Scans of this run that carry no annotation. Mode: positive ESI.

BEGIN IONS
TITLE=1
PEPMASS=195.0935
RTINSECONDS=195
77.006 29
91.024 4
94.012 28
95.019 15
105.016 14
107.022 5
108.017 10
109.023 5
122.058 11
123.029 100
124.031 4
135.020 5
135.065 4
136.047 4
136.076 10
137.031 3
193.030 15
193.151 40
END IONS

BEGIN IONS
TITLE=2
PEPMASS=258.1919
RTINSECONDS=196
88.008 100
89.012 5
98.067 14
104.078 3
108.016 4
116.079 14
124.974 10
133.015 7
144.078 10
171.042 5
184.052 5
198.073 7
200.077 4
201.048 6
212.184 7
213.085 5
231.097 5
248.087 6
END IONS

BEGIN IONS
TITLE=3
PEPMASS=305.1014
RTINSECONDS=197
134.036 8
146.036 29
147.036 8
148.039 8
189.047 9
190.054 6
200.076 29
201.081 6
214.092 7
217.117 18
245.077 100
245.113 35
246.081 14
259.094 12
287.091 18
287.126 33
288.129 6
305.102 8
END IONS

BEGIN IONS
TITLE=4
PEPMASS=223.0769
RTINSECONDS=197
80.016 7
91.023 19
95.055 7
103.026 4
105.042 7
107.023 4
119.033 8
119.058 6
120.055 5
137.047 5
141.105 5
145.045 4
145.075 5
147.032 100
148.032 8
167.133 6
193.149 12
221.148 7
END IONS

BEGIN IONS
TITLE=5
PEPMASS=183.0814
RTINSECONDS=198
67.020 23
77.006 12
79.022 18
81.038 12
91.024 76
92.028 6
93.040 39
95.021 14
95.056 100
103.026 7
105.016 10
105.042 8
107.020 6
109.073 19
117.043 11
119.058 29
137.072 10
147.057 11
END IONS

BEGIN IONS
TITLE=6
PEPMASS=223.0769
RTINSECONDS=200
70.032 46
91.025 72
93.039 47
103.025 38
105.042 64
129.043 38
130.039 43
131.060 40
147.031 100
152.039 93
165.051 58
178.058 47
180.057 41
193.152 74
194.057 39
195.073 46
207.051 40
221.148 37
END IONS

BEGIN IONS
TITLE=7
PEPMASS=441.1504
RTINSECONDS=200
118.039 15
142.041 3
143.050 3
144.057 25
145.060 3
146.037 100
147.040 10
170.039 9
188.051 85
189.055 11
439.210 3
END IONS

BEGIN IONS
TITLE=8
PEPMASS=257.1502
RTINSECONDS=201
84.014 11
114.028 4
127.086 3
130.024 16
134.035 7
146.037 2
159.045 3
160.053 5
174.071 3
185.052 3
187.067 3
198.048 3
199.068 18
200.076 19
201.082 8
213.084 3
227.102 2
257.150 100
END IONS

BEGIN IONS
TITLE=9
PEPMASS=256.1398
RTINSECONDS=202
67.021 3
68.016 2
81.039 2
84.013 76
85.017 3
96.015 3
109.073 7
114.028 29
127.086 16
130.025 100
131.028 5
142.026 8
END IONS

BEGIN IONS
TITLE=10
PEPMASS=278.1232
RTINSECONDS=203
86.064 10
93.040 14
107.023 8
120.056 9
122.036 8
146.038 9
149.001 9
152.011 9
172.054 10
178.140 10
188.125 11
230.092 8
232.191 11
235.165 8
241.060 8
260.187 22
276.181 12
278.123 100
END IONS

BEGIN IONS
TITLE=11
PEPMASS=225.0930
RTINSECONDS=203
84.048 7
105.042 12
107.023 8
119.063 8
121.038 11
121.075 9
123.064 6
131.060 7
147.034 9
167.015 8
167.133 33
168.129 6
181.149 14
193.151 100
194.153 10
207.167 9
223.127 8
225.095 11
END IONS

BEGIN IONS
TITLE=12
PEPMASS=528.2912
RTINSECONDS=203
130.025 21
171.972 11
229.127 53
230.129 11
256.141 12
269.161 14
277.203 14
278.124 29
297.102 30
299.101 10
309.096 11
324.167 23
325.188 13
326.105 100
327.111 21
351.243 25
352.143 16
355.109 15
END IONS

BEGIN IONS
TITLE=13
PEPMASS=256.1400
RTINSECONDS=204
67.021 7
81.039 6
84.013 100
85.017 8
86.065 7
96.015 6
104.078 11
109.074 12
114.027 29
124.015 12
124.974 11
127.087 15
130.024 91
142.026 12
181.057 6
182.132 10
184.054 9
200.071 7
END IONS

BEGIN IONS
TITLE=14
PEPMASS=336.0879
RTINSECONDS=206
121.013 30
160.054 12
169.031 5
170.039 22
197.029 13
198.036 81
199.039 11
215.040 26
216.048 84
217.051 12
235.059 9
247.033 7
249.087 6
262.073 9
290.073 19
291.078 6
318.077 16
336.088 100
END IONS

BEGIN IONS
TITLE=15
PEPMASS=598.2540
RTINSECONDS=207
139.993 34
145.037 29
147.021 19
162.001 23
177.012 35
227.078 32
245.091 53
263.103 84
299.131 57
327.127 20
335.136 13
345.139 80
346.143 16
347.146 15
409.168 83
410.171 18
411.202 27
415.231 100
END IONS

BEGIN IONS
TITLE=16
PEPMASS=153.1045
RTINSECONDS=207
67.021 43
69.036 30
77.006 51
79.022 61
81.038 50
91.025 100
93.040 52
95.021 20
95.055 29
97.036 35
105.016 39
105.041 21
107.057 60
109.073 24
110.032 20
111.050 15
135.091 33
153.105 20
END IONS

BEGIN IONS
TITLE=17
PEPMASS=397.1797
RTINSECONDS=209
65.005 4
81.002 3
86.030 3
93.004 10
107.009 12
108.016 71
109.020 5
111.016 13
121.013 100
122.017 8
124.086 7
152.084 12
170.096 5
226.125 2
294.232 4
395.199 3
395.283 5
397.180 57
END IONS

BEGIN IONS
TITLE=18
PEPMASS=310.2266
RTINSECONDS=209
65.005 6
79.010 4
93.004 13
107.009 59
108.016 67
109.020 5
111.017 17
120.054 5
121.013 100
122.016 8
158.094 4
223.070 5
251.102 14
290.200 5
292.215 22
293.217 5
308.216 6
310.226 14
END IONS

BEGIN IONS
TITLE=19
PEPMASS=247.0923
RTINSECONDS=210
133.027 3
135.031 2
145.053 3
146.036 7
173.050 100
174.054 11
187.067 20
188.069 3
215.064 14
END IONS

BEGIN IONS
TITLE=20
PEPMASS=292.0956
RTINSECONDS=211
108.017 8
117.031 4
121.014 11
142.042 3
143.049 12
149.097 6
154.042 6
170.039 17
171.047 100
172.054 55
173.058 6
185.051 28
246.206 6
272.186 3
274.203 30
275.207 6
290.200 8
292.096 31
END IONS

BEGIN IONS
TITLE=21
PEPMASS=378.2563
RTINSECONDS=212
87.013 9
120.056 2
180.154 13
182.135 3
210.132 3
246.207 4
260.092 3
274.204 49
275.206 8
292.215 98
293.219 20
344.248 6
360.243 4
362.260 14
364.276 8
376.183 16
376.238 2
378.256 100
END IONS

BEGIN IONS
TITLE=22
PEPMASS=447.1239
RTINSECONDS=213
86.030 5
105.043 6
133.076 6
136.037 12
137.022 11
156.053 8
175.093 6
177.107 5
244.138 6
285.063 100
286.066 16
340.134 6
388.237 10
399.267 6
444.269 9
445.159 5
445.222 8
445.265 20
END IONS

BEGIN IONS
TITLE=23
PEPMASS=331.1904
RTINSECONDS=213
95.057 15
118.038 20
121.075 14
136.050 17
144.058 26
145.078 21
147.057 17
164.049 23
188.057 14
211.094 20
219.085 16
245.093 13
267.162 22
279.110 16
285.179 16
314.168 100
315.168 26
329.145 13
END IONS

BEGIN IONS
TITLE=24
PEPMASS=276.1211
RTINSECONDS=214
81.002 2
109.001 3
121.014 8
124.051 6
133.015 65
134.018 4
161.011 7
192.156 2
244.093 36
245.096 5
262.105 100
263.108 16
264.111 2
274.202 2
276.121 3
END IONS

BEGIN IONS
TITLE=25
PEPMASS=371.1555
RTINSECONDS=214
108.016 7
109.074 7
111.018 6
114.010 12
121.013 8
136.015 5
142.008 44
143.037 16
151.099 5
159.062 100
160.064 13
161.060 5
170.005 5
173.077 4
197.112 5
211.095 12
267.160 17
369.217 23
END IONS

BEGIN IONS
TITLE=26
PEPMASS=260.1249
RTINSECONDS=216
104.080 8
108.017 18
120.017 14
124.975 8
131.025 13
148.041 8
174.046 10
175.053 17
176.086 19
184.054 11
185.063 15
191.098 9
216.059 11
217.066 10
218.112 58
219.113 10
245.054 10
260.125 100
END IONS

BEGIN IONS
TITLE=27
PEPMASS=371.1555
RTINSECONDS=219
109.073 9
114.009 7
127.084 5
136.016 5
140.118 11
142.008 54
143.013 5
159.061 100
160.061 11
161.058 7
170.005 8
177.107 8
212.109 6
212.146 7
244.138 5
276.218 10
294.231 25
369.215 8
END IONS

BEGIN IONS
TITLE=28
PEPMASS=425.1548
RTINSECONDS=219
84.013 9
105.042 8
116.043 11
118.039 22
129.041 12
130.024 30
133.075 10
144.057 25
146.036 100
147.050 12
170.039 10
188.051 65
189.054 10
251.160 9
269.163 13
277.203 15
423.235 12
423.280 19
END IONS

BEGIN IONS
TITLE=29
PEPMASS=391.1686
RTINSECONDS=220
108.017 16
121.013 10
143.036 29
144.039 5
169.055 8
250.081 14
260.066 7
262.084 16
263.088 5
276.087 100
277.094 47
278.097 5
288.219 6
289.097 9
306.232 35
307.233 6
389.184 10
391.174 45
END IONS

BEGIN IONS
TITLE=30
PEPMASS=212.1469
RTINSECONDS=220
67.021 5
68.016 2
69.001 8
70.032 23
81.038 3
83.055 2
86.029 88
87.033 3
98.031 100
99.034 5
109.074 11
121.014 3
127.086 20
212.146 3
END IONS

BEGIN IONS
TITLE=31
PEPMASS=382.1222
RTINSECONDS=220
121.014 6
206.172 1
233.068 5
234.064 2
235.071 7
244.072 4
260.068 21
261.075 26
262.083 73
263.086 13
293.068 4
344.248 2
354.115 10
355.118 2
382.122 100
END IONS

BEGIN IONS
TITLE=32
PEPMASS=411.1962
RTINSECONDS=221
98.031 29
108.016 60
121.013 76
151.051 18
186.131 33
222.131 29
240.143 100
272.136 27
300.170 22
306.109 20
311.129 33
325.171 21
349.117 32
362.264 19
409.210 27
409.263 62
409.292 37
411.198 41
END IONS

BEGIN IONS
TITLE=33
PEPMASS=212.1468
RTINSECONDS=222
70.031 34
84.930 24
86.028 65
91.024 13
93.040 9
95.056 14
97.980 12
98.031 100
105.042 10
109.075 18
111.016 11
127.087 13
128.041 9
168.053 16
168.118 10
169.055 10
184.057 11
197.053 16
END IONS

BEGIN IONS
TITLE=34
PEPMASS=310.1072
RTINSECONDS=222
81.002 2
91.025 3
121.013 6
133.015 40
134.018 3
158.038 4
161.012 4
251.102 3
278.080 33
279.083 6
294.111 2
296.091 100
297.093 18
298.098 2
310.108 5
END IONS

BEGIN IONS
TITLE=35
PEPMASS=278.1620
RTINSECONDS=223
105.043 21
119.058 23
120.054 100
122.034 45
129.044 19
130.041 18
132.057 17
133.017 22
146.036 22
164.049 25
176.050 32
186.106 25
214.104 27
215.069 31
220.056 19
231.121 21
233.080 17
260.150 29
END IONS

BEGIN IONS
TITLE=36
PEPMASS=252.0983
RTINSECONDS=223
91.024 8
106.038 12
107.010 4
108.016 5
117.030 3
118.038 5
119.023 13
120.018 12
121.014 5
133.051 29
134.036 3
134.053 3
147.032 10
149.049 4
174.046 18
211.070 4
235.070 4
252.098 100
END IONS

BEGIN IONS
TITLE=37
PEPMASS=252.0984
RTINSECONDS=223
91.024 5
92.020 4
106.037 23
107.021 4
108.017 3
116.022 3
118.038 9
119.031 4
120.018 26
121.015 9
131.035 5
133.051 46
134.036 7
134.053 5
135.030 4
225.085 3
235.070 5
252.098 100
END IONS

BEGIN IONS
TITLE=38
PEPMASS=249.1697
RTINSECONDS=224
91.023 8
92.019 7
106.037 47
107.020 10
116.024 7
118.038 23
119.033 7
120.018 56
121.012 22
131.036 8
132.042 7
133.051 100
134.034 11
135.030 7
137.035 8
225.087 7
235.070 14
247.231 18
END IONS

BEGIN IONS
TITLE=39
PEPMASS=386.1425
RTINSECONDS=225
79.022 10
93.040 4
103.026 100
104.029 8
105.042 4
107.021 48
108.019 5
121.039 4
131.024 53
149.037 7
199.080 6
211.069 6
238.082 26
239.085 4
262.083 4
340.134 5
384.246 72
386.143 5
END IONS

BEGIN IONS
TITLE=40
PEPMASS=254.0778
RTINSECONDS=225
81.002 11
107.021 7
108.017 100
109.020 7
120.018 61
121.017 6
133.029 3
133.050 6
181.054 5
182.041 3
183.048 4
198.061 4
199.068 13
209.054 4
227.065 39
228.067 5
252.099 10
254.078 63
END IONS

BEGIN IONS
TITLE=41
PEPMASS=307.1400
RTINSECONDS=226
95.055 37
119.044 32
131.061 61
133.077 50
135.065 29
145.003 31
157.044 37
157.078 42
161.037 98
173.037 30
187.059 40
188.121 30
193.151 100
267.085 51
289.133 57
305.093 47
305.153 71
307.142 40
END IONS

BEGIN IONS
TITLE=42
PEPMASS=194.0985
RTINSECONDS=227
91.025 2
92.021 3
93.028 43
94.034 7
104.021 3
106.037 14
120.054 4
132.056 17
133.063 21
146.073 5
148.089 100
149.092 10
END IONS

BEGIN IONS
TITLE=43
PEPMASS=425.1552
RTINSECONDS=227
79.023 9
103.026 100
107.021 56
108.018 16
115.060 10
121.014 12
131.024 85
143.036 22
250.083 17
262.084 18
276.087 64
277.095 74
287.080 9
289.096 36
290.101 15
379.147 37
423.279 13
425.158 22
END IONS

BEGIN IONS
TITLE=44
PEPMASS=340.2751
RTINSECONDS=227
103.025 12
105.043 27
108.015 23
114.100 100
121.076 11
131.035 54
135.093 10
137.036 11
145.052 16
173.050 40
191.061 17
231.084 43
262.104 20
293.114 19
338.150 24
338.191 17
338.251 22
340.276 67
END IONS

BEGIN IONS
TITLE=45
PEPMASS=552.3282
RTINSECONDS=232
86.066 4
104.079 19
124.975 2
184.053 100
185.057 6
258.095 3
452.235 3
534.316 7
550.313 3
552.328 13
END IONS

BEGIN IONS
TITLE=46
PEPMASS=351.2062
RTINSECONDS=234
105.043 16
121.074 12
147.094 17
149.074 19
152.120 15
157.079 12
171.095 12
199.130 12
240.134 19
255.196 13
269.178 12
290.201 24
301.204 16
308.211 32
316.179 17
333.197 13
349.190 18
351.204 100
END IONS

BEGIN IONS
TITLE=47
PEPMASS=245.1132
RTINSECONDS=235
91.024 3
118.014 3
119.033 2
133.028 2
146.024 24
147.032 72
148.035 7
160.041 21
161.047 7
171.035 4
187.032 2
189.047 68
190.049 7
201.049 2
217.116 9
245.113 100
END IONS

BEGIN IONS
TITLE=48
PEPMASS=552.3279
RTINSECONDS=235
86.065 3
104.079 26
124.975 4
184.053 100
185.057 6
258.094 3
353.224 3
387.197 3
412.202 4
534.314 11
535.320 2
550.319 5
552.329 15
END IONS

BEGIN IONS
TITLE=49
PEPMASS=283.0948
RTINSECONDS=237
91.026 2
121.015 2
145.077 5
147.023 3
156.057 2
157.077 3
160.040 4
161.048 8
167.013 10
195.098 2
206.050 3
223.070 100
224.073 14
225.079 3
237.089 6
238.107 2
265.083 8
283.095 10
END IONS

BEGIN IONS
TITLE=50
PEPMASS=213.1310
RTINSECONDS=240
65.004 19
67.020 9
79.021 10
80.017 18
81.002 17
81.038 12
91.025 20
92.020 24
93.004 12
93.040 17
107.032 25
108.016 78
109.024 100
111.017 22
121.014 50
169.056 13
193.056 8
197.055 12
END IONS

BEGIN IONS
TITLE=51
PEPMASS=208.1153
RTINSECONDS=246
93.028 52
94.035 11
106.037 79
107.040 5
118.039 6
119.044 4
120.055 50
121.057 4
132.055 9
133.064 11
134.069 3
162.106 100
163.109 9
END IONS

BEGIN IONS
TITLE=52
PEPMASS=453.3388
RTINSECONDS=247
93.040 3
107.057 3
112.060 7
115.059 6
116.044 15
130.073 5
140.044 7
149.110 3
158.070 31
175.098 29
261.208 4
376.277 13
377.280 3
418.300 10
435.327 100
436.330 28
437.334 5
453.338 32
END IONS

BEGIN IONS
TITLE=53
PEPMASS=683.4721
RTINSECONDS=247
277.202 7
317.199 9
335.209 51
336.213 10
349.138 5
350.141 6
351.178 15
353.221 100
354.225 19
357.194 13
369.189 90
370.192 21
371.175 30
372.181 5
373.187 11
375.206 18
387.198 68
388.200 13
END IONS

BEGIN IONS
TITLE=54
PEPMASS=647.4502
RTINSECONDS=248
317.198 17
318.201 3
333.194 4
335.210 100
336.213 20
337.216 3
END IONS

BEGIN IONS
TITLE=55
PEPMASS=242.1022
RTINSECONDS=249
77.007 2
79.022 6
91.024 5
92.020 3
93.027 12
94.035 2
103.026 28
104.022 9
106.037 2
107.021 10
117.031 3
118.038 43
119.043 4
131.024 6
179.065 4
196.093 100
197.097 16
END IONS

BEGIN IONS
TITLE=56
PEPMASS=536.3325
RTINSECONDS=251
86.066 3
104.079 24
124.974 4
184.053 100
185.057 5
258.096 3
335.248 2
500.310 3
518.321 20
519.325 6
END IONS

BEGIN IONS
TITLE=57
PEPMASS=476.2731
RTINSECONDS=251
93.041 9
95.056 12
105.041 8
107.058 12
109.073 12
121.075 11
131.059 8
133.077 11
135.093 9
149.108 11
161.110 10
243.195 9
261.206 19
304.253 28
317.236 14
335.249 100
336.252 26
460.348 8
END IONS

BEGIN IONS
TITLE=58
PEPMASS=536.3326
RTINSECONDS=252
86.066 4
104.079 25
124.974 4
184.054 100
185.057 6
258.097 3
500.311 3
518.321 24
519.325 7
534.317 4
END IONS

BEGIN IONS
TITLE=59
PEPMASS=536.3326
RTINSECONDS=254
86.066 4
104.079 23
124.975 4
184.054 100
185.057 5
277.202 2
351.244 2
516.306 3
518.321 4
534.316 17
536.333 6
END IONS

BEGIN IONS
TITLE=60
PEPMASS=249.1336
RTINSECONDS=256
79.022 7
81.038 16
91.025 6
93.040 3
105.042 4
107.058 7
109.037 17
119.059 4
125.034 5
133.077 4
135.055 4
137.035 100
138.039 11
143.062 3
151.052 7
161.073 3
171.034 18
172.037 3
END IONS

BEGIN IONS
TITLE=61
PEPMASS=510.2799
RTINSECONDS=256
105.041 31
107.057 26
109.074 41
121.075 21
133.077 21
135.092 30
155.083 25
157.078 23
159.094 24
166.137 28
180.118 46
198.129 25
201.081 22
229.127 40
261.207 33
331.218 40
335.248 100
508.344 33
END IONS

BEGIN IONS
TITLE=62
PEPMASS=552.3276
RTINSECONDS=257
86.065 3
104.078 28
124.974 4
184.054 100
185.057 6
222.073 5
238.068 2
256.080 7
299.102 6
312.109 6
406.194 2
424.203 15
425.210 3
471.178 3
497.225 4
518.320 9
519.325 2
534.318 3
END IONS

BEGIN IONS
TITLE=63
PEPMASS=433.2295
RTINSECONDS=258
81.038 5
93.040 6
95.056 7
98.955 15
107.058 5
121.075 10
131.060 4
135.092 7
137.021 100
138.024 6
149.109 6
154.988 6
173.000 5
243.196 6
261.207 16
335.248 11
415.264 26
416.267 7
END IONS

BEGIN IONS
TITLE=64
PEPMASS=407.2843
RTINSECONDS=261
84.013 19
91.024 5
93.040 9
95.056 4
101.042 7
107.058 6
121.075 7
129.040 17
130.025 100
131.027 6
135.092 5
145.078 6
147.053 25
147.093 4
149.110 7
163.126 6
243.196 6
261.207 6
END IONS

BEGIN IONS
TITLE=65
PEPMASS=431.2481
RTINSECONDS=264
93.040 6
93.999 6
105.042 9
108.016 18
109.024 12
122.034 17
137.021 16
139.051 8
157.063 6
160.091 11
174.057 6
175.066 23
188.087 7
192.119 100
193.122 17
206.100 12
257.150 9
261.207 7
END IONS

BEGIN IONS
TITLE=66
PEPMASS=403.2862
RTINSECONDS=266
81.039 11
97.073 7
105.041 9
107.057 8
109.073 36
121.075 9
133.075 11
149.111 15
155.084 16
157.080 8
159.095 7
161.112 7
221.114 13
229.128 29
250.156 7
251.167 7
269.162 8
403.286 100
END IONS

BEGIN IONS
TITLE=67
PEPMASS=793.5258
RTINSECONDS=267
165.142 2
333.193 8
335.209 100
336.213 19
337.224 15
338.226 2
425.298 3
479.271 3
481.288 69
482.291 20
483.303 63
484.308 15
485.309 2
END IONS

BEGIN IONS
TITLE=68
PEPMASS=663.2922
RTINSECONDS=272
95.056 3
98.955 2
154.988 24
173.000 5
211.019 4
229.031 7
234.961 4
247.043 3
290.991 4
309.002 3
335.210 10
337.264 100
338.268 24
339.270 3
351.182 13
352.185 3
353.186 3
369.187 8
END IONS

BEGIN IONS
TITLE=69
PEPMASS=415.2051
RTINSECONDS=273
91.024 4
107.058 11
119.059 100
120.018 7
120.063 10
133.040 3
135.056 15
176.050 6
243.134 6
246.134 33
247.138 3
285.149 2
397.241 6
END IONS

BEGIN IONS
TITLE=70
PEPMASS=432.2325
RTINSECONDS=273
84.998 2
91.024 4
105.041 5
107.057 26
108.061 2
111.017 4
119.059 100
120.062 10
129.028 5
133.040 3
135.056 68
136.059 7
147.041 3
END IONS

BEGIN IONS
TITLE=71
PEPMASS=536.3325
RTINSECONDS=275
86.065 5
104.079 42
105.082 3
124.974 9
133.077 2
184.053 100
185.057 6
258.096 4
335.208 3
352.256 5
518.324 6
536.333 28
END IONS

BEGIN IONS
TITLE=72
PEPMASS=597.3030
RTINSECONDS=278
81.038 2
95.056 4
98.955 5
109.074 3
121.075 2
123.090 3
135.092 2
154.988 15
173.000 4
245.212 3
261.023 4
263.223 7
317.052 2
335.064 4
337.264 100
338.267 22
339.270 3
END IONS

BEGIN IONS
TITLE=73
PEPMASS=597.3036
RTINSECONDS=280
81.039 3
95.056 4
98.955 6
109.073 4
121.076 4
123.091 3
135.092 4
147.094 3
154.988 18
160.038 3
163.126 3
173.000 6
261.022 4
263.224 5
335.063 4
337.264 100
338.268 25
339.271 4
END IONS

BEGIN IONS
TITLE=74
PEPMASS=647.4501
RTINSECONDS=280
155.059 3
215.086 2
235.032 5
295.057 4
299.188 3
317.201 2
318.230 5
331.179 6
332.181 4
333.194 26
334.199 5
335.210 100
336.213 22
337.222 5
337.265 4
349.229 4
571.312 3
631.336 5
END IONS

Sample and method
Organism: Agaricus californicus
Acquired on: impact HD
Extract: methanol
Setting: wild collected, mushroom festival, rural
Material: mushroom fruiting body tissue
Project: Mount Pisgah Mushrooms 2019 Samples
Keywords: Mushrooms, Mount Pisgah
Accession: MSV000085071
